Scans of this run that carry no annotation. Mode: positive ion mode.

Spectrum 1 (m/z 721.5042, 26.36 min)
{"Mz": [99.9753,107.9005,128.1578,294.9655,342.3370,448.3615,469.1974,609.1383,623.8516],
 "intensity": [41,44,47,51,71,59,100,65,51]}

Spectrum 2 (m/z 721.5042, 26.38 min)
{"Mz": [356.3068,397.2620,468.2872,594.3502,595.3084,635.1401,636.3336,661.5208,662.4774,663.5734,686.1888,702.6833,703.6244,705.5636],
 "intensity": [20,85,20,41,100,20,75,33,47,29,23,64,58,21]}

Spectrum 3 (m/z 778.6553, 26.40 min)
{"Mz": [171.1201,173.8512,193.0164,209.0111,221.0475,225.0058,227.0225,237.0422,239.0582,243.0173,253.0378,255.0503,271.0460,281.0535],
 "intensity": [6,5,7,22,100,13,9,63,43,6,26,8,6,4]}

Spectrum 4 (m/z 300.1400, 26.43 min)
{"Mz": [82.9483,128.9164,184.1036,198.1342,208.1896,215.0251,229.2515,244.9263,253.1205,254.1974,258.0971,267.1973,282.3064],
 "intensity": [79,21,48,30,71,26,29,100,51,21,43,20,13]}

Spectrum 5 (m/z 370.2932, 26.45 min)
{"Mz": [95.0795,122.9919,154.0927,199.1461,204.1015,215.1402,217.0887,243.2224,244.2122,258.2073,286.0700,287.2646,310.1523,352.2102],
 "intensity": [12,100,44,37,11,17,15,20,11,15,12,14,23,16]}

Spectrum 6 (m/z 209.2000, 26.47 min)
{"Mz": [110.1487,139.1551,148.9697,152.1028,166.1817,166.9822,167.8489,189.8514,191.0178],
 "intensity": [3,30,100,7,6,49,3,6,78]}

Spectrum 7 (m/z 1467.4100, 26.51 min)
{"Mz": [357.1412,1395.5018,1400.6487,1406.0327,1407.2550,1408.2941,1409.0562,1420.5575,1423.0837,1425.2057,1431.7281,1448.4563,1449.6812,1450.9161],
 "intensity": [8,10,9,14,40,10,16,11,26,16,15,22,100,24]}

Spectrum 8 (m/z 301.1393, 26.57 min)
{"Mz": [154.9877,159.1281,185.1685,207.9905,213.1296,241.1156,242.9208,245.1170,259.0901,272.9653,283.2410,284.1200],
 "intensity": [12,8,10,25,11,41,7,100,5,7,22,30]}

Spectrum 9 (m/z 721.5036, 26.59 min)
{"Mz": [397.2982,441.4934,454.3912,594.3182,595.3673,636.1346,661.2524,662.2033,663.2700,685.4415,702.9418,703.7991,704.8651,712.4484],
 "intensity": [18,15,14,43,77,100,25,26,22,43,70,50,30,23]}

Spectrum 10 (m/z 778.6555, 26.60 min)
{"Mz": [193.0166,204.9350,209.0110,221.0476,225.0056,227.0213,237.0421,239.0579,253.0379,271.0505,298.9095,336.3632,403.9323,517.1956],
 "intensity": [10,6,16,100,8,8,79,40,24,6,5,6,6,5]}

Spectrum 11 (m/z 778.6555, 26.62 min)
{"Mz": [731.4269,742.9355,743.5794,760.5106,761.4886,762.2274],
 "intensity": [7,14,100,10,21,2]}

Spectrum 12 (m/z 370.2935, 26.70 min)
{"Mz": [123.1541,135.0671,149.1372,154.1142,161.1250,162.1611,175.1779,199.1979,203.1959,215.1338,217.0153,243.2654,244.2353,288.2590],
 "intensity": [100,9,15,48,16,9,10,21,9,9,12,9,12,9]}

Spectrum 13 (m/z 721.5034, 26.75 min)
{"Mz": [396.4589,397.1977,463.6998,483.3473,562.8199,582.5571,595.3582,634.7953,636.4385,661.3940,663.3755,702.7106,703.6968,704.6705],
 "intensity": [14,21,16,18,14,26,76,23,100,29,42,85,96,32]}

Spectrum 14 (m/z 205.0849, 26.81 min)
{"Mz": [105.1288,145.1060,147.0330,149.0813,186.9311],
 "intensity": [24,6,10,100,5]}

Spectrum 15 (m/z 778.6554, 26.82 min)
{"Mz": [193.0167,209.0109,221.0477,225.0066,227.0220,237.0424,239.0578,253.0378,255.0533,271.0456,282.7106,386.2459,549.0065,666.4899],
 "intensity": [9,22,100,11,7,80,38,20,8,6,6,6,6,6]}

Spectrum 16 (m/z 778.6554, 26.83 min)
{"Mz": [731.4894,743.4753,760.5680,761.5087,762.5788],
 "intensity": [6,100,11,21,2]}

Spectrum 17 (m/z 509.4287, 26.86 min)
{"Mz": [123.1280,154.0678,248.1865,356.2482,357.2269,400.3680,424.9101,449.1769,451.0168,453.1121,478.4419,479.3326,491.5338,492.4566],
 "intensity": [2,31,3,100,11,2,5,8,6,2,28,4,9,3]}

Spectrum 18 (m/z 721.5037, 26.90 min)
{"Mz": [397.3221,449.3412,523.6960,580.4233,594.3925,595.4702,636.2636,637.2673,663.2255,664.0962,685.5451,702.6690,703.6212,704.5714],
 "intensity": [65,24,30,33,28,78,100,27,47,21,27,27,51,62]}

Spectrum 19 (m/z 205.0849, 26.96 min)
{"Mz": [104.0702,105.0729,177.7897,205.0866],
 "intensity": [79,59,23,100]}

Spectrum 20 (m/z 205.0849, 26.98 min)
{"Mz": [104.0881,116.9807,119.0461,145.9914,148.9352,163.9474,187.0034],
 "intensity": [41,3,6,4,100,6,5]}

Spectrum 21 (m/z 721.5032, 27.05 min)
{"Mz": [339.3872,397.2735,440.8674,484.3816,595.3746,635.7601,636.5530,640.2049,660.8569,661.7311,663.6607,684.8895,703.6263,704.6987],
 "intensity": [23,58,18,18,88,30,95,19,26,36,36,22,100,52]}

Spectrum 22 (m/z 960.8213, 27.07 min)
{"Mz": [925.7449,943.1577,943.7906],
 "intensity": [41,11,100]}

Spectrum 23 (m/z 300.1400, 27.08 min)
{"Mz": [85.0960,154.0896,200.1767,226.7947,240.2685,241.1972,242.2358,258.9601,282.2483,283.2456],
 "intensity": [58,62,58,31,53,17,47,45,80,100]}

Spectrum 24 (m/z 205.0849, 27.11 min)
{"Mz": [100.8528,104.0700,104.9142,105.0679,105.0735,124.9690,142.0398,205.0870],
 "intensity": [28,100,28,22,60,27,31,81]}

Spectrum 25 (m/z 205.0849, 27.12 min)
{"Mz": [104.1065,105.0950,145.0929,146.8987,149.0034,163.8765,177.0611,188.0626],
 "intensity": [33,28,13,2,100,3,11,10]}

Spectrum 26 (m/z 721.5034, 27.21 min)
{"Mz": [397.2561,535.6089,553.7566,574.3957,580.2690,595.4417,636.5012,661.0891,661.7187,663.5549,685.5546,702.9111,703.8530,704.7485],
 "intensity": [35,17,12,23,23,47,51,43,28,26,51,13,100,20]}

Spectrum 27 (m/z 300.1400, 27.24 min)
{"Mz": [106.0532,108.0004,143.0820,153.0231,199.1226,228.0696,242.0847,244.2482,245.0218,272.3296,282.1645,283.2549],
 "intensity": [13,9,9,16,26,36,19,11,19,40,100,34]}

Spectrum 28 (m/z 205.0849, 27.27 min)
{"Mz": [104.0704,105.0735,183.1796,205.0857],
 "intensity": [79,63,30,100]}

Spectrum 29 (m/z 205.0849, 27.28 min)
{"Mz": [104.0585,104.9999,119.0366,122.0785,144.9212,146.9039,148.9552,163.1756,164.0233],
 "intensity": [32,27,3,5,10,8,100,3,13]}

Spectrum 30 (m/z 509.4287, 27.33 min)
{"Mz": [123.1403,154.0625,356.2770,357.3084,393.3913,449.4104,478.4139,479.3683,491.4239,492.3481,501.0677],
 "intensity": [4,24,100,8,2,6,23,7,3,4,2]}

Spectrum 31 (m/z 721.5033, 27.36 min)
{"Mz": [91.9471,107.8797,184.0716,213.8270,296.8272,429.2653,561.7359,571.1337,608.5933],
 "intensity": [71,61,86,100,97,69,72,73,68]}

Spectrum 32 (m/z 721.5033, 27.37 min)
{"Mz": [397.3491,509.6055,579.3181,581.0178,595.4578,603.0840,625.6159,636.3309,636.9765,661.5416,663.2815,703.5179,704.3746,712.7481],
 "intensity": [21,20,34,23,34,22,29,100,57,60,85,71,50,21]}

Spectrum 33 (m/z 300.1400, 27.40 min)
{"Mz": [75.9779,81.0178,107.9499,185.1565,240.8464,242.0002,243.2015,244.9886,282.2664],
 "intensity": [24,30,63,16,21,48,16,19,100]}

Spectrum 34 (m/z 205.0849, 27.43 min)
{"Mz": [100.9785,104.0703,105.0729,105.9191,130.8593,142.9276,147.9060,151.8116,172.9852,187.1086,205.0874],
 "intensity": [25,96,57,26,23,24,23,30,24,28,100]}

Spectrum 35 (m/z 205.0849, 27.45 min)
{"Mz": [104.0671,105.1066,145.1354,148.9685,177.1002,188.1856],
 "intensity": [37,43,2,100,4,7]}

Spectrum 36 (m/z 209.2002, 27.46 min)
{"Mz": [100.1309,126.1038,139.0554,148.9643,149.8712,152.1479,153.1188,166.9889,168.1349,181.1720,182.2079,190.9916,191.9451],
 "intensity": [13,3,44,100,3,3,10,34,2,2,38,65,2]}

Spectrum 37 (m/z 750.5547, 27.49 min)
{"Mz": [299.0009,382.3322,490.4229,607.2840,645.2443,663.3840,665.4351,672.6229,690.4048,692.6974,714.6495,732.6928,733.6448],
 "intensity": [4,2,2,13,2,100,4,3,5,5,3,47,5]}

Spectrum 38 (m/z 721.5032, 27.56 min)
{"Mz": [342.8636,397.3265,594.3771,595.3613,634.4332,636.2807,660.9570,661.6602,663.1387,685.7153,697.2976,702.7426,703.6470,704.4484],
 "intensity": [28,51,34,60,27,85,38,29,98,28,25,44,100,39]}

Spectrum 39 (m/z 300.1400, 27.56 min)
{"Mz": [118.0955,177.1859,218.2403,245.0757,270.0304],
 "intensity": [67,77,100,65,76]}

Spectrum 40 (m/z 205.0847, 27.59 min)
{"Mz": [91.8973,104.0701,105.0739,106.0465,129.9685,205.0871],
 "intensity": [24,100,55,28,29,85]}

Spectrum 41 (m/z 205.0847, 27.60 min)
{"Mz": [104.0761,104.9914,123.1201,145.0632,146.0885,147.1298,149.0187,162.1068,163.8250,185.0869,187.2404],
 "intensity": [29,50,2,11,5,4,100,4,11,5,5]}

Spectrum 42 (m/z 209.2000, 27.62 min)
{"Mz": [82.9622,100.0846,110.0935,139.1586,149.0166,153.1348,167.0884,181.2256,182.1771,190.9858],
 "intensity": [3,11,5,27,100,4,37,5,35,74]}

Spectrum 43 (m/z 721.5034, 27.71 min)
{"Mz": [397.2889,435.1298,519.2228,594.6701,595.4017,605.9390,617.4529,636.3649,660.9388,661.5926,679.5975,702.5458,703.6633,704.3881],
 "intensity": [33,26,25,22,90,25,23,41,25,45,30,52,100,39]}

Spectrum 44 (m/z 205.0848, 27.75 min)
{"Mz": [104.0704,105.0732,122.9624,134.1591,198.0915,205.0856],
 "intensity": [73,84,25,32,25,100]}

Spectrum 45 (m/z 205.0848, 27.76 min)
{"Mz": [97.0906,104.0453,105.0911,148.9810,163.0658,163.9234,177.0851,187.1541,188.0231],
 "intensity": [2,41,20,100,9,10,3,10,10]}

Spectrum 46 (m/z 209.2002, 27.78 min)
{"Mz": [110.0722,136.1020,139.1108,148.9741,152.0889,167.0658,182.1738,190.9966],
 "intensity": [2,2,43,100,3,59,32,72]}

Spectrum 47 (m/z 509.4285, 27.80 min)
{"Mz": [123.0426,154.0695,335.2813,356.2846,357.2116,423.9724,424.8219,449.3365,451.1900,478.3871,479.5027,491.5485,500.7319],
 "intensity": [2,28,2,100,12,2,4,7,6,39,8,6,3]}

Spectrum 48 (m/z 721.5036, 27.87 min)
{"Mz": [397.2202,442.2452,579.5073,595.3218,635.8945,636.5625,661.6279,662.4292,663.3380,678.3244,699.3812,702.6721,703.6022,704.5612],
 "intensity": [38,18,19,100,39,46,39,20,24,32,24,33,81,64]}

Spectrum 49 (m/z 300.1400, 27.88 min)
{"Mz": [94.0086,129.0952,169.0323,200.0777,212.0677,241.2166,244.2075,245.0889,258.3024,268.2978,282.2379,283.1946],
 "intensity": [8,6,8,30,4,8,9,6,10,13,100,48]}

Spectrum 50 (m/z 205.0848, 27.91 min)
{"Mz": [104.0705,105.0731,105.9735,121.1330,205.0856],
 "intensity": [100,44,23,25,63]}

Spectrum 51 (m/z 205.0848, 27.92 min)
{"Mz": [104.0196,105.1319,142.8680,148.9120,149.8668,161.0654,163.1108,163.9362,177.0525,188.1565],
 "intensity": [27,31,4,100,4,7,5,8,10,2]}

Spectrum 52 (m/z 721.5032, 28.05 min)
{"Mz": [397.1878,442.2684,577.9034,585.3111,595.2510,604.8094,636.4118,637.2147,641.5331,686.8989,702.4903,703.6589,704.5549,705.5214],
 "intensity": [27,25,17,18,45,25,72,18,25,26,54,100,71,16]}

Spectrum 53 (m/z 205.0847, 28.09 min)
{"Mz": [93.0166,104.0702,105.0732,176.0547,205.0858],
 "intensity": [18,67,53,19,100]}

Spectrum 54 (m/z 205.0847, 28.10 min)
{"Mz": [95.0938,105.1414,148.9269,163.0843,187.0837,188.0011],
 "intensity": [4,55,100,4,8,3]}

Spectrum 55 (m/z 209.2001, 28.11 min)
{"Mz": [83.0421,84.9385,100.1304,121.9782,139.0304,148.9334,152.0783,153.0986,166.1484,166.9842,167.8263,181.1109,182.1516,190.9310],
 "intensity": [3,2,13,2,33,100,3,8,6,36,3,5,31,70]}

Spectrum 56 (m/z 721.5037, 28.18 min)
{"Mz": [337.3440,373.0863,382.4374,397.2967,595.3049,617.1675,636.4102,661.5635,662.4164,663.4575,685.4420,703.0842,703.8142,704.4590],
 "intensity": [25,24,23,49,62,24,72,64,36,100,40,57,88,36]}

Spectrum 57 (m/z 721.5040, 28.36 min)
{"Mz": [328.2024,397.1593,423.3074,469.0438,469.9366,581.4235,595.3091,606.0063,636.2066,645.3201,661.5347,702.7646,703.6812,704.6562],
 "intensity": [34,100,44,42,32,38,41,43,77,38,66,62,77,56]}

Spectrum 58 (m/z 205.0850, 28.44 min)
{"Mz": [92.0082,100.0419,104.0699,105.0735,205.0861],
 "intensity": [21,21,61,61,100]}

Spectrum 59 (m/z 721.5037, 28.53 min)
{"Mz": [397.3550,424.4521,443.4344,581.0537,593.6838,594.4064,595.4058,636.9003,658.8690,661.5221,662.6069,663.2950,703.3132,704.5202],
 "intensity": [100,35,72,36,30,38,87,36,40,29,36,62,72,36]}

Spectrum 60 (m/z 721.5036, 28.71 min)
{"Mz": [397.2264,443.3761,453.3529,497.1444,595.4460,606.2033,617.3022,636.2592,661.3915,663.2574,675.4953,703.5444,704.4257,705.6212],
 "intensity": [12,34,13,20,53,15,17,47,18,18,12,100,36,14]}

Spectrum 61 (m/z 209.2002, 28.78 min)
{"Mz": [69.0405,83.0924,120.9968,139.0184,149.0098,152.1219,153.1865,166.9478,182.2078,189.2318,190.9724],
 "intensity": [2,4,2,38,100,4,7,50,56,4,76]}

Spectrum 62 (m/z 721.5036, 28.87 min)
{"Mz": [397.2821,475.5294,521.5295,523.2059,595.3516,603.9868,636.3411,661.4749,663.4108,685.3906,702.7586,703.5833,704.3568,719.9840],
 "intensity": [73,23,29,24,37,28,32,70,35,31,27,100,26,45]}

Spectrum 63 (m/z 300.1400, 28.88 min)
{"Mz": [189.1614,200.8990,242.1634,245.0851,247.2631,271.1396,283.3019],
 "intensity": [22,11,23,33,55,17,100]}

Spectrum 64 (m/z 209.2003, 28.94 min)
{"Mz": [85.0030,96.9533,139.1450,148.9296,150.0103,153.0584,167.1198,191.0855,192.1096],
 "intensity": [4,2,36,100,6,6,59,74,2]}

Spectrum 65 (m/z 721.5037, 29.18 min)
{"Mz": [397.3972,527.0807,566.6763,594.3631,635.5923,636.4465,661.4429,663.5134,675.5421,677.8295,685.0691,686.8062,702.7078,703.6716],
 "intensity": [62,32,42,38,33,78,45,47,35,32,43,34,81,100]}

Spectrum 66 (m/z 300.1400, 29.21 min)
{"Mz": [101.0892,105.9948,109.1293,155.0963,185.0634,214.9390,240.1216,258.3044],
 "intensity": [39,75,100,60,47,46,98,32]}

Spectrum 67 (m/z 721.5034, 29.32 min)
{"Mz": [121.8917,166.0976,167.1989,232.2469,394.9391,397.2750,429.2235,439.8611,468.4580,637.7543,672.4795],
 "intensity": [73,66,67,80,62,100,65,77,79,70,81]}

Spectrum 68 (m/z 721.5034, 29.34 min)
{"Mz": [424.6847,488.0066,519.0079,579.4365,581.5869,595.3846,623.6271,635.6937,636.3582,659.5291,661.3143,663.4279,703.3099,704.4216],
 "intensity": [27,39,29,34,28,56,34,83,90,30,58,100,94,59]}

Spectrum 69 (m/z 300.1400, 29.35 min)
{"Mz": [97.0927,151.9733,181.9581,199.0690,245.0440,257.9500,281.3214,282.0922,282.9398],
 "intensity": [47,9,55,27,100,35,11,30,18]}

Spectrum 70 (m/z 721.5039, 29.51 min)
{"Mz": [369.2597,397.3294,595.5264,604.5259,635.6527,636.3610,649.5096,661.4922,662.3314,663.6467,677.2580,702.5824,703.4713,704.5290],
 "intensity": [25,39,23,27,43,58,19,51,26,34,22,31,100,62]}

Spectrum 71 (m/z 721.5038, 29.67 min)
{"Mz": [302.7946,317.2122,397.3174,442.3542,578.6504,600.7076,631.4166,634.8380,636.4120,639.4398,660.7285,661.7311,685.4590,703.5945],
 "intensity": [49,21,71,28,28,20,26,23,69,41,42,59,23,100]}

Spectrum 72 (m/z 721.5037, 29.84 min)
{"Mz": [397.2413,443.1358,523.4462,581.4874,595.2675,636.2836,637.0085,644.4454,660.6754,663.2615,665.1967,703.4891,704.6058,721.5046],
 "intensity": [10,4,4,5,4,18,5,4,6,7,5,13,9,100]}

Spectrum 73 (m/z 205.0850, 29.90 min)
{"Mz": [104.0698,205.0850],
 "intensity": [70,100]}

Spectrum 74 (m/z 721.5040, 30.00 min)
{"Mz": [578.4047,580.2413,595.2927,604.9869,636.2822,637.2740,638.8337,639.7872,661.4201,663.4136,678.3875,685.9624,703.5862,704.4854],
 "intensity": [39,34,53,55,83,26,58,27,38,64,36,41,100,82]}

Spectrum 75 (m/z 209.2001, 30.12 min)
{"Mz": [59.0726,100.1244,110.0652,139.0652,148.9602,167.0148,168.0305,182.1617,190.9925],
 "intensity": [2,13,2,49,100,53,2,45,85]}

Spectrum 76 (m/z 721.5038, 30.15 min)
{"Mz": [97.9536,123.9969,154.0924,187.1819,266.9169,299.8735,304.6732,334.2566,356.0514,389.2406,397.2715,439.9124,494.0054,566.3198],
 "intensity": [77,75,100,81,71,76,77,72,77,85,99,95,75,76]}

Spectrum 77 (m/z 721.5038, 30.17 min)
{"Mz": [397.3007,555.0204,584.7925,592.5068,604.5275,636.2791,637.0693,661.4811,663.0159,664.2195,684.5933,686.1516,703.5546,704.4529],
 "intensity": [27,20,24,19,22,100,22,45,57,19,26,30,38,34]}

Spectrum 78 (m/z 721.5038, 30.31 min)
{"Mz": [102.0109,306.7661,306.7837,438.3858,462.7007,472.1629,539.2391,651.2635],
 "intensity": [78,65,68,82,80,81,84,100]}

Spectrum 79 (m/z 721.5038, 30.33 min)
{"Mz": [362.2292,397.3083,443.4285,595.0862,605.0986,621.4025,636.2731,661.2977,663.2256,675.3870,692.9885,703.0775,703.7695,704.5656],
 "intensity": [18,64,26,21,33,18,100,54,79,19,18,41,51,52]}

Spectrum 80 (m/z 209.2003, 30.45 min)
{"Mz": [69.0922,85.0878,138.9949,148.9494,152.1058,153.1267,166.2010,167.0881,167.9813,182.1407,190.9771],
 "intensity": [3,3,37,100,8,8,11,43,5,49,81]}

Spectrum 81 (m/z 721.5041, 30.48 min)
{"Mz": [110.1259,123.8528,253.8181,255.7749,260.7881,261.9631,323.2241,395.9960,397.2714,407.1060,507.9660,674.2415],
 "intensity": [78,100,79,98,78,100,87,89,97,94,91,86]}

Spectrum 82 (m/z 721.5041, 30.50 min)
{"Mz": [397.2673,443.3358,579.0112,602.9879,625.5255,636.4621,637.2487,661.5905,663.3698,664.4175,691.1584,702.7164,703.5143,704.3987],
 "intensity": [61,36,33,29,48,83,32,80,100,30,53,99,56,70]}

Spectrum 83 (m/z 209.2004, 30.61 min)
{"Mz": [100.1390,139.0612,149.0025,153.1506,166.9700,167.9550,173.0248,182.1495,190.9973,192.1924,206.2621],
 "intensity": [19,34,100,8,43,3,2,35,61,4,2]}

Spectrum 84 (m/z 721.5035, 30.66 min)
{"Mz": [329.2671,397.2134,443.1957,550.4545,603.3680,617.7575,636.4319,639.4384,661.3330,664.1766,685.8787,702.6617,703.4172,704.4619],
 "intensity": [18,27,26,15,26,25,33,23,26,28,42,19,100,55]}

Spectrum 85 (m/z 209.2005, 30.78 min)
{"Mz": [94.1006,100.1147,139.1115,148.9995,152.1398,153.0742,166.1537,166.9839,182.2230,190.0549,191.0092,191.8443],
 "intensity": [3,10,60,100,12,11,7,61,61,5,77,3]}

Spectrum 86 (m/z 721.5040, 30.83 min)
{"Mz": [397.3105,501.2101,594.4407,603.0502,605.0883,617.4537,636.3649,660.7971,661.4699,662.5031,664.2027,685.3895,703.4817,712.8657],
 "intensity": [86,28,26,20,40,20,100,55,39,50,20,56,69,32]}

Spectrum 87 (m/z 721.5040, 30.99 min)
{"Mz": [397.1835,443.2720,581.4084,594.3897,595.3942,603.1570,636.6651,639.5022,661.5889,662.3522,663.3860,702.6150,703.5369,704.5401],
 "intensity": [48,20,15,22,28,15,100,18,20,16,57,29,37,27]}

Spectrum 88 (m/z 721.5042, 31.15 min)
{"Mz": [397.2634,442.9938,463.0059,563.1682,595.3051,603.5229,605.3705,606.1443,636.0378,636.6924,661.1580,663.5209,703.4058,704.3649],
 "intensity": [25,24,25,27,24,22,27,42,53,100,54,41,80,43]}

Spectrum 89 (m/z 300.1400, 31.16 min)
{"Mz": [83.0161,199.0131,212.0970,225.0955,238.1645,245.1145,258.8144,282.3210,283.2662],
 "intensity": [6,15,9,9,4,8,4,100,36]}

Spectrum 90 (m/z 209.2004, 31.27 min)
{"Mz": [96.0230,110.1456,124.0398,139.0514,149.0339,153.1899,167.0585,167.9106,182.1147,190.9608,192.0920],
 "intensity": [2,3,3,27,100,8,35,3,53,73,4]}

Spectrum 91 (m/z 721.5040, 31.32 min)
{"Mz": [397.2372,563.3288,594.3786,603.6525,605.0831,631.4351,635.9879,636.7143,661.0562,661.8331,677.9401,702.8959,703.7619,704.8026],
 "intensity": [38,32,35,34,60,36,74,100,52,36,34,74,58,47]}

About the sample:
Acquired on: LTQ Velos ETD
Study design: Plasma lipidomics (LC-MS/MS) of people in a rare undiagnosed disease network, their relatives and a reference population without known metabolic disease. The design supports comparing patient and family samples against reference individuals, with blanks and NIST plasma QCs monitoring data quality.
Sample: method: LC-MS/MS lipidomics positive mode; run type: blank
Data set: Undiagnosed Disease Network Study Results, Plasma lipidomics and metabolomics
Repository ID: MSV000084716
